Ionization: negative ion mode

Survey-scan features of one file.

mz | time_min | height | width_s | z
114.937 | 10.40 | 1.7e1 | 7 | -
187.854 | 10.40 | 8.1e0 | 2 | -
101.934 | 10.42 | 1.3e1 | 3 | -
151.876 | 10.42 | 6.1e0 | 4 | -
157.863 | 10.43 | 7.1e0 | 3 | -
337.204 | 10.43 | 5.1e0 | 6 | -
249.149 | 10.44 | 1.8e1 | 3 | -
145.932 | 10.44 | 1.4e1 | 6 | -
217.861 | 10.44 | 1.0e1 | 5 | -
118.929 | 10.44 | 8.4e0 | 3 | -
100.932 | 10.45 | 3.0e1 | 24 | -
126.929 | 10.45 | 5.1e0 | 6 | -
522.699 | 10.45 | 3.0e0 | 5 | -
162.987 | 10.46 | 1.5e1 | 5 | -
143.867 | 10.46 | 9.2e0 | 6 | -
117.927 | 10.47 | 2.2e1 | 7 | -
160.846 | 10.47 | 1.7e1 | 4 | -
177.850 | 10.47 | 9.0e0 | 5 | -
101.937 | 10.49 | 7.1e0 | 4 | -
249.156 | 10.49 | 1.8e1 | 7 | -
146.938 | 10.49 | 1.3e1 | 7 | -
143.979 | 10.49 | 6.2e0 | 5 | -
136.896 | 10.50 | 1.0e1 | 4 | -
160.842 | 10.51 | 1.9e1 | 6 | -
195.809 | 10.51 | 1.7e1 | 5 | -
1009.461 | 10.51 | 3.0e0 | 3 | -
205.848 | 10.52 | 1.1e1 | 5 | -
179.838 | 10.53 | 5.5e0 | 3 | -
187.978 | 10.54 | 1.2e1 | 3 | -
199.858 | 10.54 | 8.1e0 | 3 | -
157.867 | 10.54 | 7.5e0 | 4 | -
127.872 | 10.55 | 2.5e1 | 20 | -
197.812 | 10.55 | 2.4e1 | 8 | -
143.866 | 10.55 | 9.1e0 | 4 | -
114.937 | 10.56 | 1.1e1 | 4 | -
165.849 | 10.56 | 6.1e0 | 3 | -
176.825 | 10.58 | 3.0e0 | 4 | -
125.927 | 10.59 | 1.8e1 | 9 | -
177.844 | 10.59 | 7.1e0 | 4 | -
195.810 | 10.60 | 2.1e1 | 5 | -
216.863 | 10.60 | 8.1e0 | 5 | -
215.876 | 10.60 | 6.1e0 | 3 | -
103.923 | 10.60 | 1.5e1 | 5 | -
199.805 | 10.60 | 1.0e1 | 6 | -
120.901 | 10.60 | 6.1e0 | 3 | -
125.874 | 10.61 | 3.9e1 | 15 | -
104.924 | 10.61 | 7.1e0 | 3 | -
335.777 | 10.61 | 2.0e0 | 6 | -
405.259 | 10.62 | 1.3e1 | 5 | -
250.150 | 10.62 | 4.1e0 | 4 | -
153.873 | 10.64 | 1.2e1 | 4 | -
199.853 | 10.64 | 1.2e1 | 8 | -
178.982 | 10.64 | 7.8e0 | 4 | -
102.946 | 10.65 | 3.0e1 | 2 | -
183.012 | 10.65 | 1.3e1 | 8 | -
171.882 | 10.65 | 7.2e0 | 5 | -
146.937 | 10.65 | 1.2e1 | 3 | -
134.895 | 10.66 | 2.6e1 | 14 | -
125.873 | 10.67 | 3.4e1 | 4 | -
112.986 | 10.67 | 9.1e0 | 5 | -
206.840 | 10.67 | 5.1e0 | 5 | -
118.897 | 10.67 | 5.1e0 | 2 | -
135.901 | 10.68 | 6.9e0 | 4 | -
117.927 | 10.69 | 2.3e1 | 9 | -
217.861 | 10.69 | 8.1e0 | 5 | -
232.837 | 10.69 | 3.0e0 | 5 | -
756.498 | 10.69 | 3.0e0 | 3 | -
207.925 | 10.69 | 3.0e0 | 5 | -
162.840 | 10.70 | 2.6e1 | 24 | -
114.936 | 10.70 | 1.9e1 | 3 | -
145.926 | 10.71 | 1.1e1 | 5 | -
190.832 | 10.74 | 5.1e0 | 3 | -
207.834 | 10.75 | 1.7e1 | 4 | -
174.879 | 10.75 | 1.1e1 | 3 | -
168.841 | 10.75 | 1.0e1 | 6 | -
339.201 | 10.75 | 8.1e0 | 5 | -
287.772 | 10.75 | 5.1e0 | 4 | -
125.928 | 10.76 | 1.7e1 | 7 | -
103.920 | 10.76 | 1.7e1 | 3 | -
159.872 | 10.76 | 1.2e1 | 7 | -
134.989 | 10.76 | 1.1e1 | 9 | -
161.858 | 10.76 | 1.0e1 | 4 | -
165.908 | 10.76 | 6.1e0 | 4 | -
178.977 | 10.77 | 1.2e1 | 2 | -
112.988 | 10.78 | 9.1e0 | 6 | -
102.950 | 10.79 | 2.0e1 | 9 | -
150.905 | 10.79 | 5.1e0 | 9 | -
118.994 | 10.81 | 8.1e0 | 6 | -
173.881 | 10.82 | 1.2e1 | 3 | -
162.987 | 10.82 | 1.1e1 | 5 | -
157.866 | 10.82 | 1.0e1 | 3 | -
163.857 | 10.82 | 1.5e1 | 6 | -
123.906 | 10.82 | 7.1e0 | 6 | -
122.893 | 10.82 | 5.1e0 | 6 | -
118.933 | 10.83 | 1.0e1 | 4 | -
215.872 | 10.83 | 6.1e0 | 7 | -
160.842 | 10.84 | 1.7e1 | 4 | -
153.874 | 10.85 | 1.2e1 | 5 | -
134.994 | 10.85 | 7.6e0 | 5 | -
144.917 | 10.86 | 8.1e0 | 5 | -
